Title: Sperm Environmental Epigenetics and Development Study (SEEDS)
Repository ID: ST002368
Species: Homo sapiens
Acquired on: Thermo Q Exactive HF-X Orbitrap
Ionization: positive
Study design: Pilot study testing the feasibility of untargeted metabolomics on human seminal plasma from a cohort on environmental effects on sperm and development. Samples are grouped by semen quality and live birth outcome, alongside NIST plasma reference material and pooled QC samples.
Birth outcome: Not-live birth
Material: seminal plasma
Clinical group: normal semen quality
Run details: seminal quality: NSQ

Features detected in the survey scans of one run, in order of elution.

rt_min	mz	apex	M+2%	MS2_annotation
6.22	149.0122	3.8e7	-
6.27	689.8399	3.6e7	-
6.30	116.9859	3.6e7	-
6.33	149.0122	3.9e7	-
6.33	164.9845	3.8e7	-
6.38	612.3393	1.5e8	-
6.38	612.0887	1.2e8	-
6.56	776.3966	3.1e7	-
6.69	260.1855	1.2e8	-
6.77	380.2178	3.0e7	-
6.82	776.7895	3.8e7	-
6.82	776.5891	3.4e7	-
6.82	647.4924	3.0e7	-
6.82	776.9900	2.9e7	-
6.85	577.5208	7.5e7	-
6.85	577.2702	6.2e7	-
6.87	149.0122	4.3e7	-
6.87	164.9845	4.0e7	-
6.90	116.9859	3.7e7	-
6.95	394.2586	4.0e7	-	C22H36NO5+
6.98	149.0122	4.3e7	-
6.98	164.9845	3.9e7	-
7.03	545.7676	1.1e8	-
7.06	636.8184	3.6e7	-
7.13	396.2743	9.8e7	-	C22H38NO5+
7.18	149.0122	4.7e7	-
7.24	738.0495	1.3e8	-
7.24	737.8830	1.1e8	-
7.24	738.3828	7.1e7	-
7.24	632.7573	6.7e7	-
7.24	632.9003	5.7e7	-
7.24	632.6144	5.6e7	-
7.24	737.7162	4.5e7	-
7.24	633.0434	3.8e7	-
7.24	885.4578	2.9e7	-
7.26	745.3869	8.6e7	-
7.26	745.2200	7.2e7	-
7.26	894.2631	5.6e7	-
7.26	894.4635	5.1e7	-
7.26	745.7207	4.8e7	-
7.26	894.0628	4.5e7	-
7.26	639.0467	4.1e7	-
7.26	639.1897	3.6e7	-
7.26	638.9036	3.4e7	-
7.26	894.6640	3.2e7	-
7.26	745.0530	3.0e7	-
7.32	506.2862	6.5e7	4	C26H40N3O7+
7.37	149.0122	4.5e7	-
7.45	149.0122	4.5e7	-
7.47	116.9859	3.6e7	-
7.52	116.9859	3.4e7	-
7.55	612.5142	1.1e8	-
7.55	765.3912	9.2e7	-
7.58	164.9844	3.7e7	-
7.60	740.9794	4.2e7	-
7.60	741.1799	4.2e7	-
7.60	741.3803	3.2e7	-
7.66	508.3017	7.3e7	-
7.74	771.4002	1.3e8	-
7.74	617.1213	1.2e8	-
7.74	771.1497	7.9e7	-
7.74	617.9226	4.8e7	-
7.76	617.3215	1.8e8	-
7.76	617.5217	1.6e8	-
7.76	634.3321	1.2e8	-
7.76	617.7220	1.0e8	-
7.76	634.5828	8.7e7	-
7.79	665.5500	2.9e7	-
7.82	164.9845	4.1e7	-
7.95	149.0122	5.0e7	-
7.95	164.9845	4.2e7	-
8.11	116.9859	3.9e7	-
8.21	149.0122	5.3e7	-
8.21	516.2959	4.2e7	-	C29H42NO7+
8.21	116.9859	4.1e7	-
8.29	139.0730	3.0e7	-
8.37	365.1932	3.8e7	-	C18H30NaO6+
8.42	164.9845	4.6e7	-
8.42	116.9859	4.0e7	-
8.48	723.8571	1.8e8	-
8.48	579.2869	1.8e8	-
8.48	579.4873	1.5e8	-
8.48	579.0866	1.3e8	-
8.48	723.6066	1.2e8	-
8.48	579.6876	8.5e7	-
8.48	579.8880	4.0e7	-
8.53	139.0730	3.1e7	-
8.64	116.9859	4.3e7	-
8.66	409.2196	3.0e7	-
8.71	116.9860	4.6e7	1
8.77	185.1148	4.2e7	-
8.79	149.0122	6.3e7	-
8.79	116.9859	4.6e7	-
8.82	164.9845	5.7e7	-
8.82	139.0729	3.6e7	-
8.85	205.0600	3.5e7	-
8.87	139.0730	3.3e7	-
8.87	183.0782	2.9e7	-
8.95	793.7898	1.2e8	-
8.95	793.5897	1.1e8	-
8.95	793.9901	8.7e7	-
8.95	794.1904	5.0e7	-
8.95	793.3893	5.0e7	-
8.98	784.6648	2.9e7	-
9.03	393.2243	1.9e8	-
9.03	317.2108	1.1e8	-
9.03	353.2319	7.6e7	-	C20H33O5+
9.03	299.2002	6.2e7	-	C20H27O2+
9.03	335.2212	4.6e7	-
9.05	389.1932	4.1e7	-
9.23	395.2401	2.1e8	-
9.23	319.2265	1.2e8	-	C20H31O3+
9.23	456.2411	6.7e7	-	C23H38NO6S+
9.23	337.2369	6.5e7	-	C20H33O4+
9.25	301.2159	7.8e7	-
9.25	355.2475	7.7e7	-	C20H35O5+
9.25	227.1252	4.3e7	-
9.25	195.0991	3.2e7	-
9.35	391.2087	2.2e8	2	C20H32NaO6+
9.35	351.2162	8.6e7	-
9.35	333.2056	6.1e7	-
9.35	315.1952	5.8e7	-	C20H27O3+
9.35	784.9112	3.1e7	-
9.35	297.1846	3.0e7	-	C20H25O2+
9.37	389.1931	4.8e7	-	C20H30NaO6+
9.37	458.2569	3.2e7	-	C23H40NO6S+
9.40	116.9859	4.3e7	-
9.42	139.0729	4.0e7	-
9.50	825.6765	4.6e7	-
9.50	825.9271	4.6e7	-
9.50	825.4258	2.8e7	-
9.54	391.2086	1.3e9	3
9.54	351.2161	1.1e9	2
9.54	333.2056	9.0e8	2
9.54	315.1951	8.0e8	2	C20H27O3+
9.54	297.1845	3.3e8	2	C20H25O2+
9.54	279.1740	5.3e7	-
9.54	261.1846	3.6e7	-	C17H25O2+
9.54	407.1738	3.3e7	-
9.54	287.2002	3.2e7	-
9.54	231.1378	3.2e7	-
9.54	289.1794	3.2e7	-
9.54	271.1689	2.9e7	-
9.54	189.0909	2.9e7	-	C12H13O2+
9.54	273.1845	2.9e7	-
9.60	393.2244	3.7e8	2
9.60	317.2108	1.6e8	-
9.60	353.2319	1.5e8	-	C20H33O5+
9.60	335.2213	1.4e8	-
9.60	299.2003	7.8e7	-	C20H27O2+
9.60	409.1895	2.9e7	-
9.67	149.0122	7.4e7	-
9.69	164.9845	5.7e7	-
9.69	116.9859	4.5e7	-
9.77	393.2244	4.5e8	3
9.77	317.2109	2.5e8	2
9.77	353.2320	1.8e8	2	C20H33O5+
9.77	299.2003	1.5e8	-	C20H27O2+
9.77	335.2214	1.1e8	-
9.77	273.1847	4.0e7	-	C18H25O2+
9.79	391.2089	1.1e8	7
9.79	351.2164	5.8e7	-	C20H31O5+
9.79	466.3163	4.5e7	4	C26H44NO6+
9.79	333.2058	3.8e7	-
9.79	315.1953	3.2e7	-	C20H27O3+
9.79	464.3008	2.9e7	-	C26H42NO6+
9.86	149.0122	6.8e7	-
9.86	139.0730	4.5e7	-
9.93	464.3006	3.7e7	-	C26H42NO6+
9.95	393.2244	1.2e9	2
9.95	317.2109	1.1e9	2
9.95	353.2320	9.6e8	2	C20H33O5+
9.95	335.2214	9.5e8	2
9.95	299.2003	5.1e8	2	C20H27O2+
9.95	289.2160	1.1e8	-	C19H29O2+
9.95	275.2004	8.9e7	-	C18H27O2+
9.95	349.2371	8.8e7	-	C21H33O4+
9.95	263.2004	7.3e7	-	C17H27O2+
9.95	273.1847	6.0e7	-
9.95	271.2054	4.9e7	-	C19H27O+
9.95	291.1952	4.5e7	-	C18H27O3+
9.95	281.1898	4.4e7	-	C20H25O+
9.95	500.3006	3.6e7	-	C29H42NO6+
9.96	409.1896	2.9e7	-
10.00	395.2403	2.1e8	-
10.00	319.2266	1.4e8	-	C20H31O3+
10.00	301.2160	9.8e7	-
10.00	337.2371	6.8e7	-
10.07	149.0122	7.4e7	-
10.07	247.1692	3.2e7	-	C16H23O2+
10.14	139.0730	5.0e7	-
10.19	393.2246	1.0e8	2
10.19	353.2321	5.5e7	2	C20H33O5+
10.19	317.2110	3.4e7	-
10.19	335.2215	3.2e7	2
10.22	371.1828	5.1e7	2
10.24	149.0122	7.9e7	-
10.26	164.9845	5.7e7	-
10.31	149.0122	7.5e7	-
10.36	405.2246	5.4e7	-
